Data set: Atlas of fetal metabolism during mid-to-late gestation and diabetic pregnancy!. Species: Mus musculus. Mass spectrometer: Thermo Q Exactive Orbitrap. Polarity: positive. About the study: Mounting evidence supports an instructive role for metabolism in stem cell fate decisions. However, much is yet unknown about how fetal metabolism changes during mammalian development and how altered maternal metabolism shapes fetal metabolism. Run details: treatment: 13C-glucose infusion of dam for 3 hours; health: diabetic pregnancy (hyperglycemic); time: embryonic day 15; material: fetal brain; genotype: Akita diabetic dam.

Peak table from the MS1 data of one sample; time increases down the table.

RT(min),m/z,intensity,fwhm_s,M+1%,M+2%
26.71,186.221,3.7e4,156,13,-
26.71,158.190,3.6e4,66,-,-
26.71,212.115,6.8e3,42,-,-
26.71,214.216,6.5e3,56,-,-
26.71,104.082,5.3e3,52,-,-
26.71,174.185,5.0e3,28,-,-
26.71,161.117,4.3e3,207,-,-
26.71,324.143,4.0e3,64,-,-
26.77,212.011,4.3e4,84,-,-
26.77,104.043,5.3e3,96,-,-
26.83,118.052,4.4e3,39,-,-
26.83,341.217,4.3e3,53,-,-
26.83,385.145,4.2e3,67,-,-
26.88,91.055,6.9e3,24,-,-
26.88,327.077,5.9e3,56,-,-
26.88,135.080,4.8e3,81,-,-
26.88,253.147,4.2e3,68,-,-
26.88,150.076,3.9e3,39,-,-
26.94,512.414,4.1e3,38,-,-
26.94,89.071,4.1e3,85,-,-
27.00,251.127,4.0e3,42,-,-
27.06,280.153,4.0e3,28,-,-
27.17,212.130,3.6e4,42,-,-
27.17,171.120,7.1e3,52,-,-
27.17,153.050,4.2e3,38,-,-
27.23,212.127,4.2e4,77,-,-
27.23,118.100,5.6e3,52,-,-
27.29,306.299,4.0e3,52,-,-
27.34,212.090,8.0e4,41,-,-
27.34,171.105,5.7e3,41,-,-
27.34,181.122,4.6e3,73,-,-
27.34,460.033,4.3e3,102,-,-
27.40,212.066,5.6e3,49,-,-
27.46,247.226,4.1e3,221,-,-
27.70,118.120,8.3e3,73,-,-
27.81,212.011,5.1e4,14,-,-
